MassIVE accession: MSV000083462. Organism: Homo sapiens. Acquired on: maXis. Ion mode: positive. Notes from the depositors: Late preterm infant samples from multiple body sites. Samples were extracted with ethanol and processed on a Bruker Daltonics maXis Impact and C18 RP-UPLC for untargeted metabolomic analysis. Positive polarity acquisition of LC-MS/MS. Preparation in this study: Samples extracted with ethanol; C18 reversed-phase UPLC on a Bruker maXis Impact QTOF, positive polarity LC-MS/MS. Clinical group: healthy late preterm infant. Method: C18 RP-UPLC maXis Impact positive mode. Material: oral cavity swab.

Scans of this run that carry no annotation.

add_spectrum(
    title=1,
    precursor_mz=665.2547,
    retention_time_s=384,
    mz=[337.1133, 338.1165, 351.1294, 352.1322],
    int=[7250, 1435, 9999, 2018]
)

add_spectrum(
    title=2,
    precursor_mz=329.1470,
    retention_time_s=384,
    mz=[105.0364, 119.0527, 128.1101, 149.0631, 150.0668, 163.0796],
    int=[4170, 4030, 553, 9999, 607, 4428]
)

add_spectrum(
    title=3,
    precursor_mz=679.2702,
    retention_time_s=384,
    mz=[125.0991, 149.0633, 327.1650, 337.1130, 338.1168, 351.1292, 352.1354, 365.1456, 366.1494, 367.2602, 369.1855, 383.1582, 451.2432, 475.2423, 677.3727],
    int=[445, 643, 466, 4589, 884, 5405, 1131, 9999, 1481, 478, 704, 408, 442, 500, 2734]
)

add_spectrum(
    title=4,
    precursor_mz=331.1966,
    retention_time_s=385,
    mz=[105.0366, 119.0525, 149.0634, 150.0674, 163.0782, 331.1962],
    int=[2820, 447, 9999, 863, 732, 1860]
)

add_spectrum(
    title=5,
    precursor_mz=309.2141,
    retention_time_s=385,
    mz=[123.0468, 179.1108, 193.1273, 194.1311],
    int=[1072, 587, 9999, 1014]
)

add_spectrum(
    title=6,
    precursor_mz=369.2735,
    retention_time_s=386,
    mz=[81.0368, 81.0728, 93.0730, 95.0527, 107.0887, 109.1051, 125.1011, 133.1062, 135.1198, 147.1189, 149.1376, 151.1156, 165.1326, 193.1272, 231.2168, 249.2266, 259.2112, 277.2242],
    int=[1776, 1866, 1559, 1831, 2123, 2032, 1111, 3300, 1137, 1660, 1177, 9999, 3300, 1418, 1660, 2127, 1157, 4904]
)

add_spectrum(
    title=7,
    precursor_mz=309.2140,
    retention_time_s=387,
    mz=[105.0371, 149.0643, 151.1158, 165.0957, 166.0981, 179.1110, 193.1275, 291.2031],
    int=[408, 418, 500, 9999, 1012, 661, 1183, 517]
)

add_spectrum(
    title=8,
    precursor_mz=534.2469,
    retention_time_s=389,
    mz=[105.0362, 149.0635, 150.0673, 193.0897],
    int=[942, 9999, 1317, 1076]
)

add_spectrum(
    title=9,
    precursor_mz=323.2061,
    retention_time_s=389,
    mz=[109.0080, 137.0034, 155.0148],
    int=[1099, 9999, 1636]
)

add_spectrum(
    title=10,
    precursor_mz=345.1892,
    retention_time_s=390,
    mz=[105.0367, 106.0403, 107.0875, 149.0620, 163.0796, 164.0823, 289.1219, 345.1923],
    int=[9999, 1262, 562, 548, 9608, 548, 1733, 2163]
)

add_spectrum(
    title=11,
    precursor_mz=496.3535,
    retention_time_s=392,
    mz=[86.0997, 104.1100, 125.0023, 184.0779, 185.0815, 258.1151, 313.2823, 496.3521],
    int=[596, 2661, 579, 9999, 646, 460, 437, 2043]
)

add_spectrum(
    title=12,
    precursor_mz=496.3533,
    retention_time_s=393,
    mz=[86.0990, 104.1098, 125.0033, 184.0781, 185.0810, 313.2820, 478.3420, 496.3516],
    int=[530, 2556, 519, 9999, 618, 573, 479, 1537]
)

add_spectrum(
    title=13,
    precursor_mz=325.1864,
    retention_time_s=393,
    mz=[95.0883, 98.9868, 105.0362, 107.0884, 109.1045, 110.9866, 116.9988, 121.1041, 137.0020, 138.9825, 149.1369, 155.0164, 156.9945, 189.0457, 197.0150, 213.0580, 215.0333, 301.1053],
    int=[656, 5556, 773, 490, 815, 1833, 760, 595, 908, 6835, 496, 515, 9999, 509, 546, 803, 779, 496]
)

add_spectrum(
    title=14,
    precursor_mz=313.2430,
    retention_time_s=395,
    mz=[105.0366, 149.0638, 150.0670, 313.2422],
    int=[3310, 9999, 556, 1450]
)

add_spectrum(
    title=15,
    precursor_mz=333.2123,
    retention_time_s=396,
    mz=[105.0363, 106.0400, 149.0641, 150.0684, 150.9873, 179.0067, 182.9790, 191.0212, 197.0193, 209.0305, 215.0254, 253.0229],
    int=[5673, 423, 9999, 628, 821, 580, 407, 592, 948, 1208, 786, 1082]
)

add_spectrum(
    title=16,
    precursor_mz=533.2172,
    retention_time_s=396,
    mz=[105.0366, 106.0396, 163.0797, 164.0831, 197.0170, 215.0290, 359.0903, 362.1381, 363.1408, 399.1222, 503.1522, 504.1555, 505.1561, 521.1629, 522.1686],
    int=[8256, 908, 6948, 953, 876, 1102, 502, 8559, 997, 985, 9999, 3178, 596, 1246, 407]
)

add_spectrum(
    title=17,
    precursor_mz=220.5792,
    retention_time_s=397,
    mz=[77.0424, 95.0525, 105.0377, 106.0407, 130.9826, 132.9791, 150.9875, 151.9913, 160.9949, 164.9697, 168.9977, 179.0065, 191.0219, 197.0177, 209.0333, 212.9879, 215.0286, 216.0332],
    int=[1516, 1456, 9423, 690, 608, 469, 6572, 770, 1288, 548, 3322, 3059, 657, 4921, 1044, 565, 9999, 734]
)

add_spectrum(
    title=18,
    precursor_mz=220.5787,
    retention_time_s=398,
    mz=[77.0416, 95.0527, 96.0558, 105.0376, 106.0433, 126.9885, 132.9656, 132.9764, 148.9920, 149.0162, 150.9881, 160.9951, 169.0001, 171.0004, 179.0076, 197.0177, 212.9896, 215.0285],
    int=[1723, 3901, 642, 9999, 893, 719, 600, 817, 956, 565, 7123, 795, 2365, 795, 2588, 6308, 823, 7382]
)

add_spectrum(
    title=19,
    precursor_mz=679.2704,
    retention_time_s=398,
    mz=[335.2286, 337.1139, 338.1166, 365.1461, 366.1498],
    int=[446, 9999, 1866, 6371, 1337]
)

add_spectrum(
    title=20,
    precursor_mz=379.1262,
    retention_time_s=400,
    mz=[105.0363, 106.0403, 163.0801, 164.0849, 263.0832],
    int=[6430, 452, 9999, 1210, 439]
)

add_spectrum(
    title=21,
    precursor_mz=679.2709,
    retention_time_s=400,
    mz=[335.2314, 337.1134, 338.1161, 365.1449, 366.1476, 676.4205, 676.9297, 677.4153],
    int=[654, 9999, 2008, 7826, 1958, 1255, 1133, 752]
)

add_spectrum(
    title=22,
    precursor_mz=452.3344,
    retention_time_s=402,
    mz=[89.0626, 101.1001, 105.0347, 107.0742, 111.0492, 145.1264, 149.0628, 155.0742, 156.0775, 157.0905, 163.1366, 173.0857, 217.1124, 255.1646, 261.1381, 295.0813, 317.2020, 449.2694],
    int=[1763, 582, 651, 877, 1177, 2802, 643, 9999, 668, 2932, 3786, 1986, 1479, 803, 698, 598, 1656, 471]
)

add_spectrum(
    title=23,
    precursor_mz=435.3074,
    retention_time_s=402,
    mz=[83.0528, 89.0627, 101.1005, 105.0372, 107.0736, 111.0470, 139.0794, 145.1242, 149.0631, 155.0750, 156.0772, 157.0898, 163.1378, 173.0868, 217.1174, 266.2923, 295.0814, 317.2039],
    int=[668, 2088, 608, 527, 467, 1919, 483, 748, 624, 9999, 869, 1686, 1179, 1449, 796, 708, 591, 841]
)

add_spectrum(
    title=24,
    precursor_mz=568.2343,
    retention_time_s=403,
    mz=[105.0368, 149.0640, 150.0672, 193.0914, 227.1823],
    int=[873, 9999, 942, 1075, 466]
)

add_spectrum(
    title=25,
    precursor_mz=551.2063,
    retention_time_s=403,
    mz=[105.0370, 149.0638, 150.0671, 163.0794, 193.0906],
    int=[1048, 9999, 904, 1257, 610]
)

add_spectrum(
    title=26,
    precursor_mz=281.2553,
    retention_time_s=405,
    mz=[69.0735, 81.0735, 83.0884, 91.0581, 93.0725, 95.0886, 97.1043, 105.0741, 107.0889, 109.1046, 119.0880, 121.1052, 123.1201, 133.1048, 135.1203, 147.1203, 161.1367, 245.2354],
    int=[2807, 5776, 4724, 2632, 3278, 9999, 3901, 3613, 4274, 6298, 5327, 2917, 3332, 6406, 3354, 4843, 3049, 2551]
)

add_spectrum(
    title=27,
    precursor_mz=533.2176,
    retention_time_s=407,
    mz=[105.0369, 106.0400, 149.0648, 163.0802, 164.0836, 197.0183, 215.0286, 240.0983, 301.1186, 362.1385, 363.1414, 381.1121, 399.1232, 400.1263, 503.1536, 504.1564, 521.1636, 522.1674],
    int=[8900, 656, 489, 9999, 1089, 807, 1420, 485, 2756, 6655, 903, 1395, 5165, 1222, 7651, 2147, 2986, 893]
)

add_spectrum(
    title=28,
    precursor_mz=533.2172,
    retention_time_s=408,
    mz=[105.0368, 106.0395, 149.0639, 163.0801, 164.0836, 197.0181, 215.0288, 301.1184, 319.0579, 362.1382, 363.1417, 381.1125, 399.1222, 400.1272, 503.1532, 504.1565, 521.1640, 522.1677],
    int=[8124, 568, 1747, 9999, 891, 624, 1000, 2959, 732, 6098, 740, 1058, 4658, 996, 6928, 2099, 2113, 575]
)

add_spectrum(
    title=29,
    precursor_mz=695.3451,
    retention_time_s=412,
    mz=[89.0626, 105.0374, 133.0896, 144.0829, 163.0799, 177.1171, 247.2118, 311.0682, 335.1774, 353.1867, 354.1922, 365.1478, 369.2063, 371.1759, 415.0955, 677.3287, 693.4014, 693.4950],
    int=[1887, 2344, 3410, 2590, 5434, 2057, 1470, 1484, 3950, 7685, 1383, 4060, 2203, 1955, 1378, 3100, 1678, 9999]
)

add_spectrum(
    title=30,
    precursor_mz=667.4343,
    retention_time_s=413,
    mz=[89.0629, 102.0715, 121.0684, 133.0898, 144.0812, 166.0948, 177.1156, 221.1476, 247.2118, 291.2389, 337.2114, 365.1464, 366.1484, 371.1736, 407.2171, 451.2445, 495.2732, 665.4377],
    int=[6904, 1673, 2430, 9999, 3942, 4338, 5375, 1858, 5585, 3894, 2441, 4148, 4772, 6044, 3476, 2480, 2658, 2697]
)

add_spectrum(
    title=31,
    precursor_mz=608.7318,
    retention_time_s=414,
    mz=[87.0477, 89.0629, 121.0684, 124.0845, 133.0898, 144.0818, 147.0852, 165.0956, 166.0955, 177.1173, 221.1445, 247.2129, 291.2411, 407.2144, 451.2420, 495.2709, 605.4404, 606.4440],
    int=[1214, 4931, 2639, 1565, 7948, 2346, 1783, 1571, 2110, 4958, 1186, 4865, 2429, 2458, 2578, 2163, 9999, 5439]
)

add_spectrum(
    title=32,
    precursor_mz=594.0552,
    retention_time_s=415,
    mz=[85.1035, 89.0625, 102.0712, 121.0677, 124.0841, 133.0899, 144.0817, 147.0845, 165.0952, 166.0961, 177.1175, 221.1443, 247.2125, 291.2390, 363.1858, 407.2157, 451.2432, 495.2698],
    int=[1536, 6239, 1808, 5177, 1553, 9999, 4184, 1958, 2274, 2636, 5674, 1947, 5606, 3517, 1569, 3632, 4657, 2790]
)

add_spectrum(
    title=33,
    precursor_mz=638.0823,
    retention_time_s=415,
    mz=[89.0632, 121.0688, 133.0900, 144.0807, 166.0955, 177.1173, 247.2125, 291.2408, 319.2050, 337.1143, 337.2149, 338.2175, 355.2257, 356.2295, 373.2389, 407.2175, 451.2453, 636.3876],
    int=[1175, 543, 2110, 746, 654, 977, 782, 564, 1546, 690, 9999, 1709, 3676, 627, 1112, 464, 521, 550]
)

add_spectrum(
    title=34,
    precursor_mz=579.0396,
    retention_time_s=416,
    mz=[89.0632, 121.0688, 124.0849, 133.0897, 144.0809, 147.0846, 165.0955, 166.0960, 177.1183, 188.1085, 247.2129, 291.2408, 407.2164, 451.2447, 452.2458, 495.2727, 569.3367, 577.3514],
    int=[7364, 4711, 1494, 9999, 3190, 1441, 2156, 2586, 5718, 1326, 5336, 2551, 3555, 3721, 1308, 2801, 1465, 1503]
)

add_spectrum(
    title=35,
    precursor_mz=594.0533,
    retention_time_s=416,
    mz=[87.0473, 89.0635, 121.0685, 133.0897, 144.0814, 147.0843, 165.0958, 166.0960, 177.1180, 221.1464, 247.2134, 291.2419, 363.1917, 407.2183, 408.2211, 451.2440, 495.2751, 592.3699],
    int=[2540, 9132, 5210, 9999, 3696, 2766, 2347, 2364, 6096, 1958, 5570, 3416, 1732, 3865, 1553, 6163, 3483, 1515]
)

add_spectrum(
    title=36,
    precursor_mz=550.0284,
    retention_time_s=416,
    mz=[89.0629, 102.0722, 121.0689, 124.0851, 133.0901, 144.0812, 147.0849, 165.0963, 166.0955, 177.1173, 184.0786, 247.2120, 251.0890, 291.2415, 363.1900, 407.2155, 451.2450, 495.2718],
    int=[6405, 2028, 6767, 1776, 9999, 2409, 2127, 2240, 1791, 4620, 1432, 5681, 1491, 2305, 1703, 3166, 4031, 2265]
)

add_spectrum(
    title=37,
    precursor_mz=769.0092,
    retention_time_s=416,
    mz=[89.0629, 121.0690, 124.0847, 133.0903, 144.0816, 147.0849, 155.1044, 165.0957, 166.0960, 177.1179, 188.1093, 210.1254, 221.1457, 247.2129, 291.2414, 407.2165, 451.2426, 495.2716],
    int=[5185, 1977, 1091, 9999, 2243, 1572, 1072, 1371, 2245, 5732, 1597, 1069, 1916, 5820, 5634, 1804, 1750, 1185]
)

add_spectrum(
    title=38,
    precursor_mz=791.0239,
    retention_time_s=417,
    mz=[87.0474, 89.0631, 121.0688, 124.0849, 133.0901, 144.0817, 147.0856, 165.0963, 166.0963, 177.1183, 188.1092, 221.1449, 247.2135, 291.2414, 407.2173, 451.2433, 495.2728, 791.0140],
    int=[1313, 5317, 1505, 1114, 9999, 2876, 1255, 1830, 2663, 5522, 2037, 1837, 6601, 6215, 1457, 1826, 1163, 3686]
)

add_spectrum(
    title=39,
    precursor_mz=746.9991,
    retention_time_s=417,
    mz=[89.0637, 121.0696, 124.0853, 133.0911, 144.0826, 147.0857, 155.1050, 165.0969, 166.0971, 177.1186, 188.1104, 221.1468, 247.2146, 248.2187, 291.2426, 407.2194, 451.2459, 495.2755],
    int=[5073, 2229, 1318, 9999, 2245, 1576, 1120, 1604, 2065, 5380, 1478, 1542, 6269, 1329, 4777, 1636, 1836, 1297]
)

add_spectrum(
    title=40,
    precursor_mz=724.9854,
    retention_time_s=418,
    mz=[87.0480, 89.0638, 121.0697, 124.0859, 133.0912, 144.0826, 147.0861, 165.0963, 166.0973, 177.1184, 188.1104, 221.1475, 247.2147, 248.2181, 291.2426, 407.2194, 451.2467, 495.2764],
    int=[1069, 5571, 2668, 1359, 9999, 2585, 1512, 1755, 2453, 5307, 1639, 1711, 6367, 1212, 5136, 1844, 2003, 1224]
)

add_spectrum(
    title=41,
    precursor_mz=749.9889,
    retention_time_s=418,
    mz=[89.0635, 121.0697, 133.0909, 144.0830, 147.0863, 165.0966, 166.0965, 177.1190, 188.1106, 247.2145, 291.2425, 407.2196, 451.2471, 495.2753, 746.4692, 746.9744, 747.4846, 749.9808],
    int=[860, 444, 1643, 695, 273, 262, 601, 794, 339, 1100, 832, 459, 540, 365, 647, 793, 440, 9999]
)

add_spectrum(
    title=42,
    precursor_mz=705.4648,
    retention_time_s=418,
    mz=[89.0637, 121.0691, 124.0859, 133.0910, 144.0826, 147.0859, 165.0973, 166.0971, 177.1184, 247.2146, 291.2426, 365.1481, 407.2186, 451.2458, 495.2744, 702.4414, 702.9457, 703.4472],
    int=[4522, 2714, 1985, 9999, 2894, 1579, 1995, 2567, 5167, 6629, 4346, 2044, 2161, 2524, 1636, 5727, 4428, 2436]
)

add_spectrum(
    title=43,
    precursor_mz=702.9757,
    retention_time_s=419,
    mz=[85.1058, 89.0640, 102.0724, 121.0701, 124.0864, 133.0918, 144.0837, 147.0868, 165.0978, 166.0977, 177.1197, 188.1107, 221.1474, 247.2162, 291.2443, 407.2209, 451.2490, 495.2776],
    int=[1215, 6122, 1128, 2961, 1136, 9999, 2856, 1693, 1775, 2502, 4836, 1235, 1376, 6982, 5126, 2256, 2297, 1752]
)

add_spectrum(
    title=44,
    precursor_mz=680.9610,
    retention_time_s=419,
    mz=[89.0639, 121.0699, 124.0862, 133.0916, 144.0833, 147.0872, 165.0978, 166.0981, 177.1199, 188.1116, 221.1473, 247.2158, 248.2187, 291.2443, 365.1523, 407.2203, 451.2503, 495.2770],
    int=[6010, 3025, 1351, 9999, 2951, 2044, 2044, 2497, 4926, 1584, 1794, 7524, 1317, 4953, 2242, 2289, 2783, 2106]
)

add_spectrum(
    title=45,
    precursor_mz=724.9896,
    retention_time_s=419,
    mz=[89.0639, 121.0700, 133.0917, 144.0835, 147.0863, 165.0975, 166.0972, 177.1193, 188.1114, 210.1263, 221.1472, 247.2161, 248.2202, 291.2440, 407.2207, 451.2488, 495.2776, 721.5043],
    int=[4536, 2225, 9999, 2673, 1387, 1756, 2334, 5009, 1265, 1251, 1285, 6171, 1476, 4775, 2064, 2453, 1747, 1196]
)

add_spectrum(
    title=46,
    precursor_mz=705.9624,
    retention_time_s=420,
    mz=[89.0639, 121.0695, 133.0915, 144.0831, 165.0974, 166.0980, 177.1196, 188.1113, 247.2153, 291.2444, 365.1509, 407.2209, 451.2487, 495.2768, 702.4440, 702.9487, 703.4503, 705.9558],
    int=[862, 386, 1625, 652, 286, 535, 912, 341, 1055, 757, 483, 465, 517, 411, 833, 1034, 464, 9999]
)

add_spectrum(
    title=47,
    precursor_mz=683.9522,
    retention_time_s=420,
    mz=[89.0642, 121.0700, 133.0919, 144.0831, 147.0871, 165.0981, 166.0977, 177.1192, 221.1474, 247.2160, 291.2448, 407.2215, 451.2484, 495.2778, 680.4305, 680.9335, 681.4359, 683.9421],
    int=[873, 503, 1539, 513, 290, 317, 451, 912, 261, 1097, 703, 404, 472, 347, 893, 1102, 536, 9999]
)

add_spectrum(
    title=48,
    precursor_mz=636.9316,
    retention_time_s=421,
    mz=[87.0479, 89.0642, 121.0695, 133.0914, 144.0829, 147.0863, 165.0981, 166.0976, 177.1196, 188.1105, 221.1476, 247.2156, 248.2194, 291.2433, 407.2189, 451.2498, 495.2760, 633.4443],
    int=[1234, 6371, 4104, 9999, 2817, 1908, 1949, 1670, 4589, 1277, 1360, 6835, 1396, 4475, 2612, 2434, 1643, 1418]
)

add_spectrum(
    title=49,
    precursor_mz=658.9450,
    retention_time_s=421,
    mz=[87.0481, 89.0640, 121.0699, 124.0856, 133.0916, 144.0835, 147.0865, 165.0978, 166.0967, 177.1197, 221.1463, 247.2160, 248.2183, 291.2441, 365.1509, 407.2190, 451.2481, 495.2769],
    int=[1439, 6000, 2907, 1235, 9999, 3952, 1739, 2032, 2529, 5493, 1720, 6918, 1661, 5053, 1390, 2073, 2541, 2292]
)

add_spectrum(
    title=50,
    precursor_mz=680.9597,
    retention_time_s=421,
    mz=[89.0635, 121.0694, 133.0912, 144.0827, 165.0959, 166.0976, 177.1194, 221.1486, 247.2149, 291.2429, 337.1180, 365.1519, 366.1549, 407.2195, 451.2475, 495.2766, 677.4709, 678.4745],
    int=[5971, 3071, 9999, 2995, 2003, 2732, 5673, 1966, 6811, 5161, 2641, 7138, 1864, 2206, 2180, 2060, 3051, 2472]
)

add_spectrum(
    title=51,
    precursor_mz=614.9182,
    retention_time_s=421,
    mz=[89.0638, 121.0697, 124.0860, 133.0912, 144.0831, 147.0860, 165.0973, 166.0973, 177.1196, 188.1115, 221.1480, 247.2154, 248.2180, 291.2437, 319.2363, 407.2202, 451.2475, 495.2781],
    int=[5481, 4464, 1382, 9999, 3383, 2239, 2021, 2381, 4661, 1566, 1552, 7239, 1522, 4814, 1700, 2431, 2362, 2039]
)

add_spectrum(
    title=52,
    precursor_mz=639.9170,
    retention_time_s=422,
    mz=[89.0637, 121.0701, 133.0914, 144.0836, 147.0862, 165.0975, 166.0975, 177.1195, 221.1486, 247.2149, 291.2438, 407.2197, 451.2484, 495.2750, 636.4016, 636.9032, 637.4047, 639.9124],
    int=[938, 650, 1460, 470, 335, 362, 420, 733, 281, 1029, 687, 460, 490, 356, 1027, 1252, 547, 9999]
)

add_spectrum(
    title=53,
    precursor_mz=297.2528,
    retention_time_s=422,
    mz=[67.0584, 79.0585, 81.0736, 93.0738, 95.0892, 107.0893, 109.1049, 121.1056, 127.1164, 133.1054, 135.1212, 149.1395, 153.1337, 155.1485, 169.1286, 170.1313, 181.1651, 279.2430],
    int=[734, 568, 2409, 850, 2973, 918, 1821, 771, 730, 450, 1181, 467, 677, 2561, 9999, 989, 461, 680]
)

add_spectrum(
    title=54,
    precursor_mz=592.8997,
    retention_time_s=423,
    mz=[89.0634, 121.0697, 133.0907, 144.0829, 147.0857, 149.1009, 165.0971, 166.0963, 169.1282, 177.1189, 247.2148, 279.2421, 291.2421, 297.2515, 407.2167, 451.2470, 589.4125, 590.4160],
    int=[9074, 5598, 9999, 3736, 3185, 3125, 2882, 3645, 4550, 5751, 6432, 8315, 4938, 8868, 2764, 2999, 6890, 5260]
)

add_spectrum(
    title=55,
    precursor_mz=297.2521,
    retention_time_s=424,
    mz=[67.0578, 79.0579, 81.0735, 83.0881, 91.0570, 93.0737, 95.0891, 107.0893, 109.1054, 121.1053, 135.1217, 137.1363, 139.1173, 153.1323, 155.1479, 169.1279, 170.1308, 279.2411],
    int=[903, 886, 2868, 691, 610, 1208, 3947, 986, 2253, 973, 1599, 792, 584, 619, 2488, 9999, 1022, 651]
)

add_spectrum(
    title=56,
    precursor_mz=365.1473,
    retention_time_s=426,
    mz=[123.1197, 133.0882, 163.0799, 241.2214, 353.2131, 365.1478],
    int=[580, 626, 718, 975, 666, 9999]
)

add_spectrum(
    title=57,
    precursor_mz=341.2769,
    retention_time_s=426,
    mz=[91.0566, 105.0369, 106.0402, 163.0802, 164.0829, 339.2227, 341.2771],
    int=[296, 7070, 351, 5776, 585, 385, 9999]
)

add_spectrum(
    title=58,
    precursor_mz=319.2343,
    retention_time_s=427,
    mz=[79.0576, 89.0637, 105.0364, 109.1038, 135.1224, 163.1180, 207.0604, 217.0768, 251.0886, 317.2073, 319.2341],
    int=[334, 632, 456, 351, 343, 431, 318, 343, 368, 811, 9999]
)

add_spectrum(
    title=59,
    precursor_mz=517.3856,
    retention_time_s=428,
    mz=[89.0632, 121.0685, 124.0849, 133.0900, 144.0844, 166.0962, 177.1170, 189.1172, 245.1449, 371.2178, 515.3370, 515.3887, 517.3875],
    int=[179, 52, 70, 184, 66, 52, 84, 53, 74, 69, 152, 133, 9999]
)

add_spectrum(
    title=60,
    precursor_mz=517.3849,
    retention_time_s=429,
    mz=[85.1047, 89.0638, 102.0721, 121.0669, 133.0903, 144.0814, 177.1187, 227.1319, 245.1444, 251.0887, 275.1230, 277.1031, 449.1787, 450.1955, 454.1859, 472.1999, 515.3384, 517.3876],
    int=[91, 292, 68, 80, 280, 79, 129, 95, 52, 74, 62, 55, 127, 55, 86, 158, 288, 9999]
)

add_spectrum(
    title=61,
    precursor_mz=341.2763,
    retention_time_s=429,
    mz=[105.0371, 106.0407, 121.1049, 163.0798, 164.0823, 251.0914, 339.2440, 341.2765],
    int=[4189, 329, 277, 5390, 459, 233, 613, 9999]
)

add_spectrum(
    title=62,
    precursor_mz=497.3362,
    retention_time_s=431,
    mz=[85.1042, 89.0631, 133.0892, 134.0932, 144.0808, 177.1176, 241.2233, 242.2256, 251.0865, 289.1609, 375.2108, 433.2068, 451.2222, 481.2752, 494.3261, 494.8297, 495.3358, 497.3359],
    int=[205, 889, 1163, 148, 232, 508, 1308, 234, 209, 141, 193, 263, 168, 163, 1708, 1251, 810, 9999]
)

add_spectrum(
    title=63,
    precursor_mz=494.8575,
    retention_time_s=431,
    mz=[85.1045, 89.0629, 117.0939, 124.0861, 133.0899, 177.1173, 221.1415, 241.2240, 242.2277, 251.0886, 277.1066, 289.1670, 333.2026, 353.2083, 419.2441, 472.3077, 492.3522, 493.3164],
    int=[1995, 7231, 1340, 1619, 9999, 5630, 1585, 6996, 991, 1291, 1018, 1469, 1476, 1216, 1066, 1168, 984, 1100]
)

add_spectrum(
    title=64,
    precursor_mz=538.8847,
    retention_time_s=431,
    mz=[80.0574, 85.1051, 87.0489, 89.0625, 133.0901, 134.0930, 144.0804, 166.0938, 177.1170, 188.1092, 221.1440, 241.2231, 242.2249, 289.1694, 375.2103, 419.2405, 536.3450, 537.3531],
    int=[908, 1498, 1362, 7498, 9999, 985, 1705, 1975, 3728, 1556, 2087, 8417, 1781, 1132, 1297, 962, 1775, 3001]
)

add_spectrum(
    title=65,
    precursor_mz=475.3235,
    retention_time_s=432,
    mz=[89.0631, 133.0900, 472.3132, 472.8151, 473.3608, 475.3214],
    int=[1078, 719, 2328, 1662, 9999, 7221]
)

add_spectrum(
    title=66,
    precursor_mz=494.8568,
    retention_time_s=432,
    mz=[85.1043, 87.0482, 89.0627, 102.0713, 124.0844, 133.0900, 144.0807, 166.0949, 177.1187, 241.2238, 251.0863, 277.1058, 287.1613, 289.1725, 333.1984, 375.2079, 472.3116, 492.3542],
    int=[1776, 1201, 5975, 1530, 1037, 9999, 1587, 1208, 5354, 5678, 1384, 1277, 1220, 1055, 1853, 1075, 1113, 980]
)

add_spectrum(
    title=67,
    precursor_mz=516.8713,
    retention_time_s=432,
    mz=[85.1050, 89.0627, 102.0719, 133.0898, 144.0805, 166.0936, 177.1175, 221.1445, 289.1685, 331.1781, 333.1978, 371.2228, 375.2048, 449.1774, 472.1986, 494.3293, 514.3320, 515.3624],
    int=[1651, 7325, 1658, 9999, 3383, 1375, 6017, 1852, 1443, 1621, 1985, 1443, 1317, 2961, 1301, 1674, 1911, 3481]
)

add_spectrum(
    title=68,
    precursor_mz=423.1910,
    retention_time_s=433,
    mz=[85.1037, 89.0638, 133.0897, 161.1377, 177.1154, 180.9953, 233.0767, 274.1850, 277.1000, 301.1512, 302.1524, 335.2009, 353.2118, 371.2211, 372.2227, 420.2931, 421.2982, 423.1908],
    int=[346, 1283, 1120, 397, 425, 600, 346, 608, 346, 3413, 429, 485, 2590, 3330, 1025, 3298, 1665, 9999]
)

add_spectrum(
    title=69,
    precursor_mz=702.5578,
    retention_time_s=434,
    mz=[85.1044, 89.0628, 113.1359, 117.0951, 127.1514, 131.0740, 133.0896, 177.1177, 178.1202, 221.1442, 265.1731, 271.2683, 309.1994, 315.2960, 503.3210, 685.5296, 686.5317, 702.5585],
    int=[803, 4729, 539, 507, 815, 613, 9999, 5483, 568, 1471, 666, 501, 611, 765, 921, 2688, 1118, 4799]
)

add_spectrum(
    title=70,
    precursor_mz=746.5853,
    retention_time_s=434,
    mz=[85.1045, 89.0627, 111.1201, 113.1361, 127.1520, 131.0741, 133.0895, 134.0940, 177.1171, 183.2158, 221.1444, 265.1709, 271.2698, 315.2975, 547.3494, 729.5565, 730.5596, 746.5848],
    int=[841, 4187, 609, 870, 810, 660, 9999, 640, 5214, 688, 1338, 610, 646, 1031, 679, 2356, 1198, 6352]
)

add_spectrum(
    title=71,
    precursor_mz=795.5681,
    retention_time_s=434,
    mz=[133.0898, 792.6182, 793.5534, 795.5687],
    int=[127, 68, 134, 9999]
)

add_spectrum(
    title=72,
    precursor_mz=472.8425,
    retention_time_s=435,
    mz=[71.0881, 85.1045, 89.0620, 90.0676, 102.0703, 124.0837, 133.0897, 166.0968, 177.1169, 178.1210, 233.0750, 251.0866, 277.1041, 333.1968, 375.2081, 377.2206, 450.2979, 471.3414],
    int=[1153, 3020, 9999, 1240, 1287, 1388, 8818, 1118, 4595, 1085, 1712, 2170, 1240, 2103, 1280, 1193, 2817, 1530]
)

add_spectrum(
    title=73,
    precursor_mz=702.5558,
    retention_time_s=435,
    mz=[71.0888, 85.1043, 89.0628, 99.1202, 113.1348, 117.0946, 127.1519, 131.0731, 133.0895, 134.0930, 177.1167, 221.1441, 265.1710, 315.2987, 503.3188, 685.5287, 686.5347, 702.5580],
    int=[509, 1243, 4790, 473, 807, 834, 743, 477, 9999, 842, 4668, 1341, 547, 759, 758, 2344, 756, 4284]
)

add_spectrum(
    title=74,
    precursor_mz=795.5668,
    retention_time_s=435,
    mz=[89.0616, 133.0900, 792.6167, 793.5533, 795.5670],
    int=[67, 78, 82, 67, 9999]
)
